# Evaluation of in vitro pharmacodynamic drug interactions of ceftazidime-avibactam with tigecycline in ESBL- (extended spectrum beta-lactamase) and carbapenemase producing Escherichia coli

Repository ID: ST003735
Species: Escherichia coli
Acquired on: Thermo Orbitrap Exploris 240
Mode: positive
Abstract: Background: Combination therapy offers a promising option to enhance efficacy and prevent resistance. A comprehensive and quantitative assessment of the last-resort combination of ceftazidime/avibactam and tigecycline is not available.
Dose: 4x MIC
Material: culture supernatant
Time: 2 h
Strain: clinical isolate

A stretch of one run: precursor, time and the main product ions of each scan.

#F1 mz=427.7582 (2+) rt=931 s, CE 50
228.4047	100
228.4379	57
110.0714	47
129.1018	24
232.1646	22
257.9365	22
225.9654	21

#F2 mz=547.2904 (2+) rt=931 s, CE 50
228.4054	100
228.4373	44
609.3118	18
129.1026	15
206.5891	12
739.6635	12
120.2679	11

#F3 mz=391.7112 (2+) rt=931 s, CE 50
228.4035	100
228.4355	58
84.0806	58
110.0713	26
318.1018	13
255.7554	12
327.0672	11

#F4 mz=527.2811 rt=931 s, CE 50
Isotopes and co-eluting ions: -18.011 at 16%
70.0650	100
84.0808	35
129.1020	23
313.8432	10

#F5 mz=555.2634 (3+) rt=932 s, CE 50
228.4175	100
605.7803	37
606.2864	32
187.1086	29
725.3428	25
739.3408	21
1175.3751	19
1492.4885	18
624.7450	17
152.5213	14
210.4207	14
169.1082	13

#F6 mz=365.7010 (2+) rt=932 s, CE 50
228.4276	100
228.4009	76
115.0862	46
84.0806	43
465.5520	42
95.0594	42
84.0441	42
110.1330	39
297.6272	36
348.1271	36
141.0663	35
336.9711	35

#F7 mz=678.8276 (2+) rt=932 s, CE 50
228.4073	100
228.4391	28
187.1065	16
441.6580	15
332.1524	14
240.7518	14
368.5268	13

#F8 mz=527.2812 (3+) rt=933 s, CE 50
228.4046	100
228.4357	44
908.7901	25
1360.6927	24
282.9633	23
471.8199	22

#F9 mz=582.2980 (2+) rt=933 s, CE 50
228.4175	100
582.3032	35
197.1035	25
143.0816	16
127.0867	15
171.0757	15
683.3533	14
380.6732	12
1057.7634	11
634.2958	11
131.9764	11
178.3409	10
186.9514	10
227.5877	10

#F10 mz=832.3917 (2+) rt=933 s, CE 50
228.4259	100
832.3936	60
698.3196	21
1345.0297	17
246.2398	16
625.9835	15
262.7741	15
191.6660	15
395.6411	15
150.2836	14
551.6194	14

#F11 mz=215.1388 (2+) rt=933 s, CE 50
228.4174	100
72.0806	82
70.0651	20
55.0541	10
84.0811	8
88.8698	7
184.1000	7
58.3595	6
216.6483	6

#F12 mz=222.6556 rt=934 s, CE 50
70.0651	100
60.0555	32
130.6474	29
86.1387	24
64.3066	23
157.4445	23
79.7867	22
79.7799	20
78.0297	20
67.7924	20

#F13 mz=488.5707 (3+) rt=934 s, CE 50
228.4249	100
228.3931	13
341.5513	5
326.8398	5
177.2543	4

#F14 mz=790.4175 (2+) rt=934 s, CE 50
228.4175	100
228.3539	25
228.4826	20
156.2121	17
1101.0887	16
290.9953	15
228.2823	14

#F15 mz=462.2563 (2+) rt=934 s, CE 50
455.2378	100
595.3323	89
680.3509	84
127.0869	79
652.3521	77
169.1085	57
427.2416	55
129.1023	55
197.1041	50
171.0769	45
462.2579	45
112.0870	41
578.3056	41
228.4290	40
147.1131	36
155.0820	35
244.1664	34
130.0859	32
240.1465	31
285.1644	30
233.6587	27
425.7442	27

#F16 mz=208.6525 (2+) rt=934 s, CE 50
228.4264	100
70.0651	97
84.0806	71
86.0965	23
228.3953	23
112.0874	16
84.0441	12
60.0556	8
56.3005	7
192.8360	7
51.2454	7

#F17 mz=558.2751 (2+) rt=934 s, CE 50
228.4081	100
129.1026	84
730.3988	69
1086.0232	52
637.1216	49
161.4585	44

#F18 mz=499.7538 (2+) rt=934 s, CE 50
228.4174	100
450.8154	9
115.0868	9
645.3293	8
759.2595	8
109.5730	7
829.6528	7
228.3921	7

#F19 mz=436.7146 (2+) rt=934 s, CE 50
228.4043	100
129.1021	47
349.8293	36
477.4311	35

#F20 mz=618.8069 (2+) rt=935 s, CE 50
228.4058	100
618.8082	51
228.4600	43
320.1224	27
578.4651	27
1144.2607	26
228.5221	26
228.3335	25
185.8495	24
189.1743	20

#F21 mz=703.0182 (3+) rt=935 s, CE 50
703.0129	100
228.4267	88
805.8801	25
1081.1202	24
756.9514	19

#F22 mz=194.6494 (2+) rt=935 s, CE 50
84.0806	100
86.0965	22
228.4134	21
129.1023	8
228.4394	6
293.0702	6
54.9246	6
205.5853	6
69.0697	6
115.0621	6
62.3399	6
63.6879	5

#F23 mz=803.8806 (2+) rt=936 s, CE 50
228.4322	100
228.4000	75
803.8825	34
187.1081	11

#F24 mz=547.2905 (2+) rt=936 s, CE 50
228.4004	100
228.4329	93
129.1024	90
609.3081	89
581.3080	50
115.0870	39
342.1881	36
445.6928	33
244.4961	32
561.9921	31
610.3224	29

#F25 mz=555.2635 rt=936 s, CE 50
70.0650	100
228.4068	62
228.4387	22
86.0602	20
162.7116	13
96.5205	13
132.2210	12
63.8676	10
69.3814	10
99.4128	10
97.8259	10

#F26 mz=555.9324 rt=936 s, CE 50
70.0651	100
325.8111	11
449.8150	11
92.9880	11

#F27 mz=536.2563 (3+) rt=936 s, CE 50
228.4082	100
228.4405	21
233.2199	6
162.7915	5

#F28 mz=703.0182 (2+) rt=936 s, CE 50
228.4011	100
228.4333	87
704.8454	82
705.3589	70
187.1069	39
319.4412	34
327.0442	31
694.8595	30
678.3878	30
625.4012	29
610.0857	28
284.5992	27

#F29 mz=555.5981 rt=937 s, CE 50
70.0649	100
228.4050	18
81.7104	14
86.0601	11
61.4279	11
110.0717	11
131.3763	10

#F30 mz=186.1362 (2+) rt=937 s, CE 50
84.0806	100
86.0962	12
69.0698	6
129.1022	5
228.4036	5
56.0496	4
228.4333	3
88.0389	2
209.2016	2
85.0842	2
72.7310	2
228.7001	2
63.5982	2
203.8214	2
64.8373	2
54.4026	2
